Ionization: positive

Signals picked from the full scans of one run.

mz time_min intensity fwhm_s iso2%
223.071 11.41 5.1e0 11 -
125.968 11.43 1.2e1 9 -
186.931 11.44 1.1e1 9 -
116.980 11.44 1.0e1 8 -
126.971 11.44 9.1e0 8 -
111.527 11.46 1.4e1 4 -
144.996 11.48 1.0e1 5 -
181.932 11.49 1.0e1 14 -
100.736 11.49 4.1e0 10 -
149.028 11.51 1.0e1 7 -
155.975 11.51 7.1e0 7 -
133.936 11.51 5.1e0 10 -
125.972 11.56 1.3e1 8 -
135.975 11.60 1.6e1 10 -
119.965 11.60 1.4e1 9 -
114.965 11.60 1.3e1 11 -
111.522 11.60 1.0e1 13 -
128.035 11.60 6.1e0 9 -
140.953 11.61 1.9e1 7 -
102.510 11.61 1.4e1 52 -
124.965 11.63 6.1e0 10 -
286.912 11.63 3.0e0 11 -
128.955 11.66 6.1e0 12 -
146.064 11.66 5.1e0 10 -
189.935 11.68 1.2e1 12 -
102.013 11.70 8.1e0 15 -
100.339 11.72 4.1e0 7 -
154.973 11.73 1.9e1 21 -
135.979 11.73 8.3e0 8 -
159.972 11.73 7.1e0 9 -
110.975 11.73 6.1e0 15 -
149.942 11.77 1.2e1 20 -
109.516 11.77 7.1e0 11 -
283.860 11.77 5.1e0 10 -
126.970 11.77 5.1e0 12 -
267.909 11.78 9.1e0 13 -
100.441 11.80 7.0e0 17 -
660.501 11.82 1.6e1 3 -
114.077 11.82 5.1e0 15 -
108.519 11.83 1.1e1 10 -
171.156 11.83 8.1e0 16 -
186.927 11.83 6.0e0 8 -
125.972 11.85 1.2e1 12 -
109.972 11.85 1.2e1 13 -
293.896 11.85 1.0e1 5 -
248.875 11.87 5.1e0 10 -
144.967 11.89 7.2e0 7 -
103.965 11.90 8.0e0 4 -
183.933 11.90 7.1e0 7 -
161.977 11.90 7.1e0 21 -
112.960 11.90 7.1e0 12 -
153.960 11.92 1.4e1 10 -
189.930 11.94 1.3e1 10 -
410.370 11.94 1.0e1 7 -
108.965 11.94 1.0e1 16 -
111.524 11.95 1.9e1 6 -
245.891 11.95 1.7e1 27 -
149.935 11.95 1.3e1 8 -
295.894 11.95 1.2e1 8 -
101.073 11.99 1.7e1 5 -
116.970 12.00 8.1e0 4 -
108.522 12.00 8.1e0 5 -
124.965 12.02 1.1e1 8 -
125.967 12.02 1.1e1 11 -
252.864 12.04 1.1e1 9 -
293.901 12.06 1.1e1 6 -
396.333 12.07 1.1e1 9 -
498.408 12.07 8.1e0 6 -
336.292 12.07 7.1e0 6 -
128.958 12.07 5.1e0 14 -
291.892 12.11 1.5e1 7 -
223.998 12.12 1.2e1 18 -
185.934 12.14 1.5e1 16 -
119.967 12.14 1.3e1 9 -
186.927 12.14 1.2e1 21 -
102.954 12.14 5.1e0 7 -
111.523 12.16 1.7e1 10 -
147.959 12.17 1.3e1 7 -
248.875 12.17 7.1e0 7 -
153.964 12.21 1.3e1 23 -
108.518 12.21 1.2e1 17 -
246.883 12.21 8.1e0 6 -
109.516 12.23 6.1e0 8 -
184.935 12.24 1.5e1 10 -
281.058 12.24 1.3e1 5 -
183.928 12.24 8.1e0 6 -
118.964 12.24 6.1e0 6 -
181.928 12.28 9.1e0 7 -
158.006 12.28 6.1e0 10 -
102.012 12.29 6.1e0 24 -
116.973 12.31 1.1e1 21 -
109.970 12.31 7.1e0 7 -
100.243 12.31 5.1e0 11 -
391.829 12.31 4.1e0 8 -
119.961 12.33 1.6e1 20 -
185.931 12.33 1.4e1 18 -
293.884 12.33 1.3e1 5 -
114.078 12.36 4.1e0 6 -
172.993 12.36 3.0e0 7 -
156.999 12.38 1.1e1 12 -
161.972 12.40 7.9e0 14 -
112.969 12.40 5.1e0 7 -
109.977 12.41 1.0e1 6 -
128.036 12.41 9.1e0 12 -
149.944 12.41 9.1e0 5 -
484.402 12.41 8.1e0 10 -
100.787 12.41 5.1e0 9 -
158.965 12.43 1.4e1 6 -
153.966 12.43 1.4e1 8 -
141.992 12.43 1.2e1 8 -
119.965 12.43 8.1e0 8 -
112.521 12.43 6.1e0 6 -
137.968 12.45 1.6e1 36 -
156.996 12.45 1.1e1 8 -
263.908 12.45 5.1e0 7 -
112.518 12.45 5.1e0 8 -
245.888 12.46 1.5e1 13 -
144.998 12.46 1.3e1 8 -
390.123 12.46 9.7e0 5 -
252.863 12.48 1.2e1 8 -
512.411 12.48 7.1e0 8 -
282.289 12.50 4.1e0 9 -
295.900 12.52 7.1e0 15 -
135.975 12.53 1.4e1 8 -
219.997 12.53 1.1e1 6 -
284.917 12.53 8.1e0 15 -
110.981 12.53 6.1e0 13 -
528.427 12.53 5.1e0 5 -
102.510 12.55 1.9e1 6 -
185.995 12.55 1.1e1 5 -
278.057 12.55 1.1e1 7 -
153.135 12.55 7.1e0 14 -
100.210 12.55 6.6e0 8 -
135.933 12.55 4.1e0 11 -
183.927 12.57 9.1e0 9 -
103.969 12.57 8.8e0 12 -
113.018 12.57 8.1e0 24 -
179.078 12.57 6.1e0 10 -
111.524 12.58 1.4e1 8 -
108.517 12.58 1.3e1 27 -
100.840 12.58 3.0e0 11 -
512.428 12.60 8.1e0 23 -
170.099 12.60 4.1e0 6 -
158.969 12.62 1.6e1 18 -
108.967 12.62 7.1e0 6 -
101.077 12.63 1.6e1 11 -
155.975 12.63 3.0e0 9 -
293.894 12.65 1.4e1 9 -
181.929 12.65 1.0e1 12 -
147.951 12.69 1.2e1 6 -
265.898 12.70 7.1e0 10 -
528.421 12.70 5.1e0 5 -
183.965 12.70 5.1e0 9 -
149.939 12.72 8.2e0 10 -
171.150 12.72 4.2e0 11 -
223.071 12.74 7.7e0 4 -
146.967 12.74 6.1e0 9 -
100.930 12.75 7.1e0 8 -
252.868 12.77 1.4e1 6 -
109.979 12.77 7.8e0 5 -
703.560 12.79 4.1e0 7 -
103.967 12.80 1.2e1 6 -
267.903 12.84 6.1e0 10 -
161.975 12.84 6.1e0 16 -
927.277 12.86 5.1e0 8 -
124.964 12.87 8.3e0 39 -
723.532 12.87 4.1e0 10 -
111.524 12.89 1.8e1 8 -
113.020 12.89 1.3e1 4 -
109.973 12.89 6.1e0 8 -
702.543 12.89 5.1e0 9 -
144.982 12.91 1.0e1 12 -
281.055 12.91 1.0e1 5 -
101.135 12.91 6.3e0 8 -
291.903 12.92 1.6e1 9 -
181.935 12.94 1.0e1 7 -
119.962 12.94 6.8e0 5 -
187.935 12.96 1.4e1 15 -
248.872 12.96 7.1e0 8 -
102.095 12.97 6.1e0 6 -
153.135 12.97 6.1e0 8 -
185.927 12.99 1.1e1 4 -
103.965 12.99 9.0e0 8 -
118.965 13.01 5.1e0 6 -
100.243 13.03 6.1e0 6 -
114.081 13.03 4.1e0 7 -
100.962 13.04 1.7e1 9 -
313.922 13.04 1.2e1 8 -
154.972 13.04 1.1e1 12 -
153.130 13.04 8.1e0 7 -
112.518 13.06 9.1e0 10 -
102.098 13.06 9.1e0 6 -
189.930 13.06 8.1e0 4 -
293.892 13.08 1.7e1 5 -
128.957 13.08 4.1e0 14 -
295.887 13.09 8.1e0 5 -
283.270 13.11 9.1e0 7 -
223.070 13.11 5.1e0 7 -
172.990 13.11 5.1e0 11 -
391.302 13.13 1.5e1 22 -
